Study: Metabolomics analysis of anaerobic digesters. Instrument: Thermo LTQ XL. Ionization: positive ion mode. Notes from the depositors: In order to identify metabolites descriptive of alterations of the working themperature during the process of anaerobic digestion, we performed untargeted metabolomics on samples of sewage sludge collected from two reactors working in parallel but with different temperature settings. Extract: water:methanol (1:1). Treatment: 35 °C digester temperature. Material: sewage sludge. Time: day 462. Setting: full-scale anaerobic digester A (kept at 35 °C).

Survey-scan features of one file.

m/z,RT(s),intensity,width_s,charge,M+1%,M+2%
104.107,1162,9.3e3,17,-,-,-
192.052,1162,8.7e3,10,-,-,-
193.143,1162,8.4e3,13,-,-,-
83.060,1163,8.3e3,12,-,-,-
325.073,1164,3.2e4,26,-,-,-
98.975,1164,9.0e3,12,-,-,-
178.125,1165,3.9e4,80,-,-,-
286.129,1165,1.1e4,7,-,-,-
104.992,1165,1.1e4,25,-,-,-
288.121,1165,9.3e3,12,-,-,-
64.015,1166,3.0e5,21,-,-,-
243.287,1166,1.2e4,15,-,-,-
261.131,1166,1.0e4,9,-,-,-
402.047,1166,7.9e3,12,-,-,-
310.092,1166,7.6e3,17,-,-,-
164.106,1167,9.7e4,9,-,-,-
158.996,1167,6.3e4,60,-,-,-
146.094,1167,2.0e4,4,-,-,-
297.965,1167,1.5e4,10,-,-,-
105.042,1167,9.7e3,22,-,-,-
135.101,1167,8.5e3,11,-,-,-
101.071,1168,3.0e4,13,-,-,-
164.079,1168,2.3e4,33,-,-,-
164.140,1168,2.1e4,34,-,-,-
204.141,1168,2.1e4,70,-,-,-
164.127,1169,1.2e4,33,-,-,-
256.951,1169,7.6e3,10,-,-,-
269.100,1169,7.6e3,12,-,-,-
267.172,1170,1.1e4,18,-,-,-
435.251,1171,8.5e3,16,-,-,-
309.099,1172,1.3e4,50,-,-,-
414.321,1172,1.1e4,89,-,-,-
118.086,1174,2.6e4,20,-,-,-
164.097,1174,1.7e4,38,-,-,-
458.348,1175,9.5e3,7,-,-,-
88.075,1176,1.7e5,193,-,-,-
112.895,1176,1.5e4,29,-,-,-
419.276,1177,1.2e4,23,-,-,-
164.125,1177,1.1e4,14,-,-,-
83.060,1177,9.4e3,33,-,-,-
286.099,1177,1.4e4,9,-,-,-
120.966,1177,1.2e4,9,-,-,-
287.117,1178,2.4e5,160,-,-,-
164.088,1178,1.1e4,34,-,-,-
218.996,1178,8.6e3,14,-,-,-
164.102,1179,3.3e4,12,-,-,-
269.099,1179,1.0e4,13,-,-,-
479.276,1179,9.8e3,21,-,-,-
241.528,1180,1.2e4,32,-,-,-
166.112,1181,1.9e4,25,-,-,-
338.967,1181,8.8e3,22,-,-,-
286.121,1182,2.7e4,33,-,-,-
268.097,1184,3.8e4,13,-,-,-
325.072,1184,2.9e4,8,-,-,-
288.117,1184,2.1e4,29,-,-,-
237.944,1184,1.5e4,41,-,-,-
158.153,1184,1.1e4,38,-,-,-
200.996,1184,8.6e3,42,-,-,-
59.061,1185,1.9e4,4,-,-,-
184.045,1185,9.0e3,47,-,-,-
61.047,1185,9.0e3,8,-,-,-
158.985,1186,1.1e4,10,-,-,-
98.975,1186,9.8e3,13,-,-,-
297.965,1186,9.5e3,25,-,-,-
120.966,1187,1.1e4,7,-,-,-
458.347,1187,1.0e4,16,-,-,-
502.373,1187,8.1e3,5,-,-,-
256.973,1187,7.9e3,5,-,-,-
99.091,1187,7.7e3,18,-,-,-
146.094,1188,2.7e4,15,-,-,-
288.117,1190,1.7e4,39,-,-,-
98.975,1190,8.7e3,11,-,-,-
140.001,1191,1.9e5,6,-,-,-
165.115,1191,1.8e4,62,-,-,-
64.015,1192,2.7e5,10,-,-,-
286.106,1192,2.7e4,7,-,-,-
305.087,1192,1.9e4,9,-,-,-
118.086,1194,1.4e4,8,-,-,-
164.105,1195,6.3e4,5,-,-,-
286.121,1195,3.4e4,23,-,-,-
286.106,1195,2.8e4,10,-,-,-
326.067,1195,2.3e4,23,-,-,-
286.129,1195,1.0e4,13,-,-,-
105.042,1195,9.8e3,8,-,-,-
200.027,1195,8.8e3,13,-,-,-
164.140,1195,8.6e3,8,-,-,-
196.917,1195,1.1e4,13,-,-,-
357.989,1195,7.9e3,7,-,-,-
325.072,1196,2.4e4,14,-,-,-
463.302,1196,1.0e4,43,-,-,-
287.116,1197,2.3e5,28,-,-,-
286.123,1197,2.7e4,14,-,-,-
104.992,1197,1.1e4,52,-,-,-
114.091,1198,1.7e4,11,-,-,-
77.004,1198,8.1e3,35,-,-,-
141.005,1199,9.7e3,17,-,-,-
310.091,1199,9.2e3,16,-,-,-
112.895,1200,1.6e4,40,-,-,-
164.123,1200,1.5e4,36,-,-,-
124.095,1200,1.2e4,10,-,-,-
199.180,1200,9.6e3,8,-,-,-
64.015,1201,2.9e5,9,-,-,-
74.096,1201,2.0e5,9,-,-,-
267.171,1201,8.0e3,10,-,-,-
155.154,1201,7.8e3,19,-,-,-
286.093,1201,7.6e3,9,-,-,-
164.116,1202,3.6e4,12,-,-,-
178.125,1202,3.0e4,4,-,-,-
146.095,1202,1.2e4,13,-,-,-
286.098,1202,1.0e4,13,-,-,-
164.079,1203,1.5e4,6,-,-,-
164.139,1203,1.4e4,10,-,-,-
166.115,1204,1.1e4,7,-,-,-
176.139,1204,9.3e3,31,-,-,-
212.087,1204,1.0e4,9,-,-,-
306.264,1204,8.8e3,16,-,-,-
269.100,1204,8.3e3,14,-,-,-
178.125,1205,3.9e4,185,-,-,-
326.067,1205,2.1e4,21,-,-,-
96.921,1205,8.5e3,8,-,-,-
64.015,1206,2.9e5,8,-,-,-
114.091,1206,2.1e4,17,-,-,-
130.058,1206,8.0e3,25,-,-,-
192.141,1207,8.7e4,297,1,10,-
458.346,1207,8.6e3,22,-,-,-
325.072,1208,2.5e4,12,-,-,-
98.975,1208,9.2e3,17,-,-,-
206.120,1209,8.0e3,12,-,-,-
151.096,1210,9.9e3,27,-,-,-
286.107,1211,3.2e4,32,-,-,-
218.996,1211,8.6e3,17,-,-,-
256.973,1211,8.0e3,15,-,-,-
286.106,1212,3.0e4,18,-,-,-
146.093,1213,2.9e4,5,-,-,-
286.097,1213,1.1e4,13,-,-,-
370.295,1213,8.3e3,8,-,-,-
64.015,1214,2.5e5,10,-,-,-
268.096,1215,2.7e4,11,-,-,-
164.140,1215,2.5e4,19,-,-,-
81.044,1215,8.1e3,18,-,-,-
164.120,1216,2.2e4,25,-,-,-
124.086,1216,2.0e4,5,-,-,-
286.129,1216,1.2e4,9,-,-,-
325.072,1217,2.2e4,12,-,-,-
406.202,1218,1.3e4,19,-,-,-
77.071,1218,1.3e4,26,-,-,-
241.528,1218,9.7e3,39,-,-,-
310.091,1218,8.7e3,14,-,-,-
167.110,1219,1.4e4,40,-,-,-
163.132,1219,8.2e3,14,-,-,-
164.079,1222,2.5e4,17,-,-,-
201.026,1222,2.0e4,12,-,-,-
120.966,1222,1.7e4,8,-,-,-
243.287,1222,9.4e3,59,-,-,-
164.140,1222,2.0e4,11,-,-,-
302.305,1222,9.4e3,30,-,-,-
269.098,1222,9.3e3,16,-,-,-
118.086,1223,3.0e4,39,-,-,-
184.045,1223,1.1e4,11,-,-,-
164.094,1224,1.2e4,20,-,-,-
218.996,1224,8.2e3,4,-,-,-
198.185,1225,3.4e4,222,-,-,-
325.072,1225,2.7e4,8,-,-,-
81.987,1225,2.7e4,19,-,-,-
309.098,1225,9.8e3,16,-,-,-
193.142,1226,1.0e4,106,-,-,-
165.965,1226,9.0e3,25,-,-,-
96.921,1226,8.7e3,34,-,-,-
326.066,1227,2.3e4,58,-,-,-
286.101,1227,9.1e3,15,-,-,-
286.121,1228,3.3e4,21,-,-,-
59.061,1228,2.7e4,19,-,-,-
571.219,1228,7.6e3,23,-,-,-
269.100,1229,9.2e3,22,-,-,-
104.107,1229,8.3e3,35,-,-,-
64.015,1230,2.7e5,19,-,-,-
164.123,1230,1.8e4,18,-,-,-
463.303,1230,8.5e3,18,-,-,-
194.117,1230,7.9e3,21,-,-,-
98.975,1230,1.1e4,12,-,-,-
164.106,1231,8.0e4,5,-,-,-
164.101,1231,2.9e4,5,-,-,-
158.996,1232,3.8e4,73,-,-,-
289.113,1234,1.3e4,40,-,-,-
398.002,1234,1.2e4,15,-,-,-
164.106,1237,1.0e5,9,-,-,-
101.071,1237,3.7e4,8,-,-,-
268.103,1238,2.9e4,65,-,-,-
146.094,1239,1.3e4,10,-,-,-
74.096,1240,1.9e5,26,-,-,-
325.073,1240,3.0e4,71,-,-,-
309.099,1240,9.8e3,29,-,-,-
101.071,1241,3.2e4,29,-,-,-
112.895,1241,1.9e4,4,-,-,-
286.099,1241,1.4e4,40,-,-,-
61.047,1241,9.4e3,24,-,-,-
256.973,1241,9.4e3,16,-,-,-
164.083,1241,7.7e3,6,-,-,-
146.093,1242,4.0e4,4,-,-,-
81.988,1242,1.8e4,9,-,-,-
